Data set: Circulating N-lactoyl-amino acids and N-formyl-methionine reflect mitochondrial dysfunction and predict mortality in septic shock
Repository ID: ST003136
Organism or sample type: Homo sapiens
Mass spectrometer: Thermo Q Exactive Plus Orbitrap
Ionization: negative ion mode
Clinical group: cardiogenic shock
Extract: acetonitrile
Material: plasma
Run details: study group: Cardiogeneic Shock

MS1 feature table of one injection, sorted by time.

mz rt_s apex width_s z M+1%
244.094 264 1.5e5 7 - -
147.066 264 1.3e5 10 - -
225.113 264 9.0e4 7 - -
267.994 264 8.5e4 10 - -
303.073 264 7.4e4 5 - -
156.067 264 7.0e4 10 - -
415.198 264 6.0e4 6 - -
117.929 264 5.5e4 22 - -
178.991 264 5.0e4 13 - -
325.040 264 4.8e4 5 - -
223.009 264 4.6e4 12 - -
218.067 264 3.8e4 6 - -
158.939 264 3.4e4 15 - -
194.906 265 3.2e5 18 - -
158.082 265 3.0e5 7 - -
219.078 265 2.0e5 9 - -
235.073 265 1.9e5 7 1 14
144.030 265 1.8e5 11 - -
138.023 265 1.4e5 6 - -
176.994 265 1.2e5 9 - -
252.065 265 9.9e4 6 - -
261.029 265 6.8e4 5 - -
156.965 265 5.3e4 21 - -
221.077 265 5.1e4 5 - -
208.935 266 3.2e5 11 - -
212.091 266 1.8e5 7 - -
233.026 266 1.7e5 6 - -
131.084 266 1.1e5 7 - -
235.023 266 6.9e4 5 - -
250.981 266 6.5e4 6 - -
267.124 266 6.3e4 5 - -
195.064 266 5.7e4 6 - -
174.056 266 5.4e4 7 - -
195.906 266 4.9e4 17 - -
76.959 266 4.5e4 28 - -
218.046 266 3.8e4 6 - -
335.162 266 3.7e4 9 - -
416.848 266 3.5e4 10 - -
140.913 266 3.4e4 9 - -
272.883 266 3.3e4 9 - -
209.934 266 3.3e4 10 - -
220.029 268 1.3e5 6 - -
210.932 268 1.3e5 9 - -
172.062 268 1.1e5 6 - -
157.037 268 9.2e4 12 - -
268.801 268 8.6e4 7 - -
213.088 268 8.2e4 7 - -
318.168 268 7.3e4 6 - -
170.080 268 7.2e4 6 - -
309.086 268 4.8e4 6 - -
94.030 268 4.5e4 48 - -
174.041 268 4.4e4 6 - -
132.921 268 4.3e4 21 - -
135.971 268 3.9e4 48 - -
114.031 268 3.6e4 9 - -
116.018 268 3.5e4 6 - -
199.805 269 5.6e5 7 - -
187.042 269 4.0e5 5 - -
152.996 269 2.9e5 6 - -
193.062 269 1.6e5 5 - -
200.043 269 1.1e5 11 - -
181.037 269 1.0e5 9 - -
336.061 269 8.1e4 5 - -
300.084 269 6.3e4 5 - -
266.804 269 6.0e4 9 - -
194.046 269 6.0e4 7 - -
345.228 269 5.3e4 5 - -
200.986 269 3.6e4 24 - -
185.022 269 3.4e4 13 - -
218.020 270 1.8e5 5 - -
171.041 270 1.5e5 12 - -
118.970 270 1.3e5 18 - -
406.210 270 1.1e5 6 2 39
74.962 270 1.1e5 30 - -
253.120 270 7.6e4 6 - -
255.035 270 6.5e4 7 - -
304.044 270 5.6e4 7 - -
102.038 270 5.6e4 49 - -
220.017 270 5.5e4 5 - -
222.937 270 4.7e4 17 - -
309.100 270 4.1e4 10 - -
260.024 271 5.7e5 9 - -
116.973 271 3.8e5 18 - -
283.079 271 3.1e5 7 - -
282.006 271 2.5e5 9 1 12
137.036 271 2.2e5 7 - -
311.116 271 2.0e5 6 - -
249.079 271 2.0e5 7 - -
211.083 271 1.7e5 6 - -
252.089 271 1.2e5 6 - -
146.966 271 1.1e5 12 - -
93.046 271 7.5e4 6 - -
293.105 271 6.6e4 5 - -
233.057 271 6.2e4 11 - -
220.083 271 5.5e4 15 - -
250.987 271 5.4e4 6 - -
264.086 271 5.2e4 5 - -
339.964 271 5.1e4 6 - -
198.976 271 4.1e4 15 - -
248.083 271 3.8e4 5 - -
